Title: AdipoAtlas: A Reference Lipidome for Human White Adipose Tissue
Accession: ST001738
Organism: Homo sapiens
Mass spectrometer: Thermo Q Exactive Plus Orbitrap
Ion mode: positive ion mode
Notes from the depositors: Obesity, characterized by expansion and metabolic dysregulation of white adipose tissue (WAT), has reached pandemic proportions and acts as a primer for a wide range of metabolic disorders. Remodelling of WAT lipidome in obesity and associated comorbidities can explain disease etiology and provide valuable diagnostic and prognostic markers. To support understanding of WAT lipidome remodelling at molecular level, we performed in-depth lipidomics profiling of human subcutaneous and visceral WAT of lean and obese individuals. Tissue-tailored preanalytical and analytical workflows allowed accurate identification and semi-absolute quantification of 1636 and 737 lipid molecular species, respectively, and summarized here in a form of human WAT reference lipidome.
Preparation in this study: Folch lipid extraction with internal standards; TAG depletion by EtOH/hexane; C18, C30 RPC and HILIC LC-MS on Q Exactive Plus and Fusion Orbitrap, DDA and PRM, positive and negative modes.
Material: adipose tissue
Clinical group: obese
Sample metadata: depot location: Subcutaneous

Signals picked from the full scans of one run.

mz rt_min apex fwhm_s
149.023 33.83 3.5e6 4
216.096 33.83 2.1e6 659
141.001 33.84 8.4e6 4
103.956 33.86 3.4e6 5
145.017 33.86 2.0e6 5
100.076 33.88 4.4e6 30
159.011 33.88 2.5e6 7
226.952 33.89 4.7e6 12
146.980 33.90 6.1e6 3
214.085 33.90 2.6e6 9
159.030 33.92 1.9e6 18
141.001 33.93 8.4e6 8
145.017 33.95 2.2e6 5
164.013 33.97 1.9e6 31
158.027 33.98 2.8e7 7
146.980 33.98 6.2e6 7
214.084 33.99 2.5e6 21
103.956 34.01 3.6e6 8
144.982 34.02 1.4e7 13
159.011 34.06 2.5e6 7
103.956 34.07 3.4e6 3
145.017 34.07 1.9e6 11
141.000 34.08 8.3e6 3
144.982 34.11 1.4e7 6
226.952 34.13 4.7e6 25
102.128 34.15 1.1e8 2
159.011 34.18 2.2e6 4
145.017 34.20 2.1e6 9
144.982 34.23 1.4e7 9
146.980 34.24 6.5e6 17
103.956 34.24 3.6e6 4
214.084 34.25 2.5e6 13
158.027 34.29 2.7e7 3
141.000 34.29 8.9e6 13
214.095 34.30 2.3e6 46
103.956 34.31 3.4e6 3
159.011 34.32 2.4e6 6
149.023 34.35 3.5e6 16
159.011 34.35 2.4e6 7
145.017 34.35 1.9e6 14
103.956 34.35 3.3e6 5
141.000 34.36 8.3e6 4
141.001 34.40 7.6e6 2
146.980 34.41 6.6e6 3
144.982 34.42 1.4e7 10
141.001 34.43 8.1e6 3
158.027 34.44 2.8e7 6
146.980 34.44 6.7e6 3
103.956 34.44 3.6e6 10
159.011 34.46 2.4e6 3
214.084 34.48 2.5e6 8
141.001 34.50 8.3e6 7
214.085 34.50 2.0e6 13
102.128 34.52 1.1e8 2
158.027 34.53 2.7e7 6
146.980 34.56 6.7e6 15
144.982 34.57 1.5e7 12
158.027 34.58 2.7e7 2
214.095 34.58 2.5e6 12
149.023 34.59 3.4e6 11
159.011 34.61 2.6e6 7
158.027 34.64 2.8e7 13
141.001 34.64 8.8e6 5
226.952 34.66 4.5e6 9
159.011 34.66 2.3e6 5
214.084 34.67 2.3e6 9
103.132 34.67 8.4e6 4
214.095 34.67 2.1e6 15
141.001 34.68 8.1e6 3
103.956 34.68 3.4e6 4
100.076 34.70 4.4e6 36
145.017 34.70 2.1e6 5
214.085 34.73 2.3e6 13
141.001 34.73 8.9e6 7
149.023 34.73 3.3e6 10
145.017 34.75 1.9e6 3
146.980 34.76 6.7e6 3
103.956 34.76 3.6e6 5
144.982 34.77 1.5e7 4
214.095 34.78 2.2e6 21
226.952 34.80 4.4e6 4
159.011 34.81 2.3e6 4
146.980 34.85 6.8e6 3
214.085 34.85 2.7e6 11
158.027 34.86 2.7e7 5
103.956 34.86 3.7e6 8
226.952 34.87 4.4e6 6
159.011 34.90 2.5e6 9
145.017 34.90 2.1e6 11
158.027 34.92 2.7e7 5
214.085 34.93 2.2e6 9
146.980 34.97 6.9e6 6
149.024 34.97 3.3e6 6
144.982 34.98 1.5e7 4
146.980 34.99 6.7e6 4
214.085 35.00 2.3e6 8
159.011 35.02 2.3e6 3
214.085 35.03 2.4e6 7
158.027 35.06 2.9e7 7
146.980 35.06 6.9e6 8
